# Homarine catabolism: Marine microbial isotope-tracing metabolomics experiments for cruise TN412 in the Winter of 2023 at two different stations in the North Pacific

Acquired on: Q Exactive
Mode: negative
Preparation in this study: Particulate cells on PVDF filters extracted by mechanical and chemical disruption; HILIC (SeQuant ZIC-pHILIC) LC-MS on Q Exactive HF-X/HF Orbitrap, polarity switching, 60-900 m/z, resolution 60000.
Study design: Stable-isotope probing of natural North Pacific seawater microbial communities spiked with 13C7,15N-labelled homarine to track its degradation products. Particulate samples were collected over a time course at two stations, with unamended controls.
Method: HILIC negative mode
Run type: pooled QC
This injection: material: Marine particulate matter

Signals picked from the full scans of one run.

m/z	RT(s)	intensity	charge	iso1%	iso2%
150.055	623	5.6e4	-	-	-
363.972	623	5.2e4	-	-	-
116.892	623	2.9e4	-	-	-
210.931	624	2.1e5	-	-	-
115.075	624	1.3e5	-	-	-
210.842	624	1.1e5	-	-	-
157.907	624	9.6e4	-	-	-
170.996	624	9.5e4	-	-	-
332.916	624	6.4e4	-	-	-
242.103	624	6.0e4	-	-	-
232.925	624	5.7e4	-	-	-
212.839	624	5.6e4	-	-	-
272.795	624	4.8e4	-	-	-
135.044	624	4.6e4	-	-	-
161.045	624	4.0e4	-	-	-
132.953	624	3.6e4	-	-	-
148.112	624	3.3e4	-	-	-
150.886	625	1.7e5	-	-	-
140.872	625	1.7e5	-	-	-
119.946	625	1.4e5	-	-	-
270.798	625	1.1e5	-	-	-
155.910	625	9.3e4	-	-	-
130.956	625	8.1e4	-	-	-
154.993	625	7.8e4	-	-	-
314.906	625	6.7e4	-	-	-
407.902	625	5.9e4	-	-	-
328.757	625	5.0e4	-	-	-
329.923	625	4.8e4	-	-	-
76.958	625	4.7e4	-	-	-
79.956	625	4.5e4	-	-	-
326.760	625	4.5e4	-	-	-
223.029	625	3.5e4	-	-	-
225.026	625	3.0e4	-	-	-
216.099	625	2.9e4	-	-	-
152.883	626	1.8e5	-	-	-
179.034	626	8.7e4	-	-	-
61.017	626	7.4e4	-	-	-
162.842	626	5.9e4	-	-	-
114.894	626	5.1e4	-	-	-
130.995	626	4.4e4	-	-	-
300.979	626	3.1e4	-	-	-
330.919	627	1.5e5	-	-	-
208.845	627	6.8e4	-	-	-
167.091	627	6.5e4	-	-	-
128.998	627	6.1e4	-	-	-
121.943	627	5.3e4	-	-	-
288.909	627	4.6e4	-	-	-
284.268	627	3.9e4	-	-	-
108.901	627	3.5e4	-	-	-
162.838	627	3.4e4	-	-	-
166.835	627	3.2e4	-	-	-
419.934	627	3.0e4	-	-	-
156.990	627	2.4e4	-	-	-
169.098	628	1.4e5	-	-	-
312.909	628	1.0e5	-	-	-
421.931	628	4.8e4	-	-	-
165.091	628	3.5e4	-	-	-
283.630	628	3.1e4	-	-	-
179.056	628	2.9e4	-	-	-
258.921	629	7.0e4	-	-	-
361.975	629	4.4e4	-	-	-
161.077	629	3.8e4	-	-	-
117.018	629	2.2e4	-	-	-
275.078	630	5.6e4	-	-	-
188.092	630	4.4e4	-	-	-
247.061	630	3.4e4	-	-	-
138.032	630	3.4e4	-	-	-
268.801	631	1.6e5	-	-	-
149.045	631	1.5e5	-	-	-
348.888	631	1.3e5	-	-	-
196.065	631	1.2e5	-	-	-
132.885	631	9.6e4	-	-	-
266.804	631	9.4e4	-	-	-
408.900	631	4.7e4	-	-	-
247.082	631	4.3e4	-	-	-
212.132	631	3.7e4	-	-	-
174.076	631	3.2e4	-	-	-
105.018	632	7.1e4	-	-	-
306.013	632	4.3e4	-	-	-
136.862	632	3.3e4	-	-	-
95.975	633	7.7e4	-	-	-
143.045	633	7.2e4	-	-	-
148.863	633	5.8e4	-	-	-
248.053	633	1.4e5	-	-	-
81.045	633	3.8e4	-	-	-
313.909	634	2.0e4	-	-	-
146.866	635	1.5e5	-	-	-
155.011	635	1.0e5	-	-	-
127.050	635	5.7e4	-	-	-
61.004	635	4.0e4	-	-	-
228.070	635	2.1e4	-	-	-
114.935	636	3.4e4	-	-	-
129.091	637	5.3e4	-	-	-
151.039	637	2.6e4	-	-	-
99.969	637	2.3e4	-	-	-
91.029	637	1.6e4	-	-	-
106.040	638	1.1e5	-	-	-
108.901	638	4.2e4	-	-	-
110.898	638	2.4e4	-	-	-
148.025	638	1.9e4	-	-	-
204.825	639	2.3e4	-	-	-
328.169	639	2.2e4	-	-	-
252.942	641	2.5e4	-	-	-
96.984	641	1.5e4	-	-	-
347.891	642	4.9e4	-	-	-
212.876	642	2.2e4	-	-	-
99.044	642	1.6e4	-	-	-
61.017	643	4.0e4	-	-	-
61.036	643	3.2e4	-	-	-
195.810	643	2.2e4	-	-	-
187.061	644	3.1e4	-	-	-
99.008	644	2.9e4	-	-	-
162.838	644	2.2e4	-	-	-
290.874	645	3.2e4	-	-	-
134.894	646	1.1e5	-	-	-
198.954	646	4.8e4	-	-	-
61.115	648	8.8e4	-	-	-
164.038	648	2.7e4	-	-	-
283.630	648	1.9e4	-	-	-
291.067	648	5.4e4	-	-	-
199.170	648	1.8e4	-	-	-
840.002	648	1.7e4	-	-	-
130.956	648	1.6e4	-	-	-
289.070	649	1.6e5	-	-	-
268.914	649	6.0e4	-	-	-
61.998	650	5.1e4	-	-	-
217.048	651	2.0e5	1	9	-
181.071	651	5.5e4	-	-	-
270.911	652	2.4e4	-	-	-
171.138	653	2.0e4	-	-	-
163.039	653	1.5e4	-	-	-
219.045	654	7.7e4	-	-	-
207.030	654	2.3e4	-	-	-
695.335	654	1.5e4	-	-	-
162.838	655	1.9e4	-	-	-
203.092	655	1.9e4	-	-	-
258.921	655	1.7e4	-	-	-
327.120	656	4.2e4	-	-	-
286.880	657	1.6e5	-	-	-
61.998	657	3.8e4	-	-	-
287.880	657	2.3e4	-	-	-
212.877	657	1.4e4	-	-	-
288.877	658	1.2e5	-	-	-
377.086	658	2.1e4	-	-	-
197.957	658	1.8e4	-	-	-
88.987	658	1.7e4	-	-	-
693.336	658	1.1e4	-	-	-
129.018	659	8.4e4	-	-	-
211.277	660	1.4e4	-	-	-
154.017	661	1.2e5	-	-	-
126.903	661	2.9e4	-	-	-
171.138	661	1.7e4	-	-	-
93.014	661	1.3e4	-	-	-
116.928	661	1.2e4	-	-	-
167.020	662	2.0e5	-	-	-
61.998	662	2.9e4	-	-	-
191.056	663	1.0e5	-	-	-
157.010	663	5.3e4	-	-	-
149.045	663	4.6e4	-	-	-
199.004	664	3.1e4	-	-	-
201.000	664	2.3e4	-	-	-
162.982	664	1.8e4	-	-	-
100.003	664	1.7e4	-	-	-
155.014	664	1.6e4	-	-	-
357.982	665	1.8e4	-	-	-
289.877	665	1.5e4	-	-	-
135.894	665	1.2e4	-	-	-
94.994	665	1.8e4	-	-	-
500.323	665	1.7e4	-	-	-
87.008	666	1.5e5	-	-	-
89.023	666	1.3e5	-	-	-
103.039	666	1.9e4	-	-	-
232.924	666	1.3e4	-	-	-
68.995	667	6.4e4	-	-	-
173.081	668	3.8e4	-	-	-
122.085	668	1.6e4	-	-	-
250.049	669	5.9e4	-	-	-
166.075	669	5.4e4	-	-	-
93.020	669	1.1e4	-	-	-
167.078	670	1.7e5	-	-	-
149.067	670	2.9e4	-	-	-
695.999	670	2.7e4	-	-	-
466.984	670	2.2e4	-	-	-
277.093	670	1.8e4	-	-	-
88.003	671	1.8e5	-	-	-
87.008	671	1.4e5	-	-	-
303.980	671	6.2e4	-	-	-
203.056	671	6.1e4	-	-	-
98.973	671	5.4e4	-	-	-
130.924	671	4.0e4	-	-	-
160.061	671	2.1e4	-	-	-
172.925	671	1.6e4	-	-	-
625.993	671	1.3e4	-	-	-
328.485	672	5.9e4	-	-	-
409.987	672	3.9e4	-	-	-
165.040	672	2.9e4	-	-	-
839.337	672	2.5e4	-	-	-
103.003	672	2.3e4	-	-	-
498.325	672	2.1e4	-	-	-
693.337	672	2.1e4	-	-	-
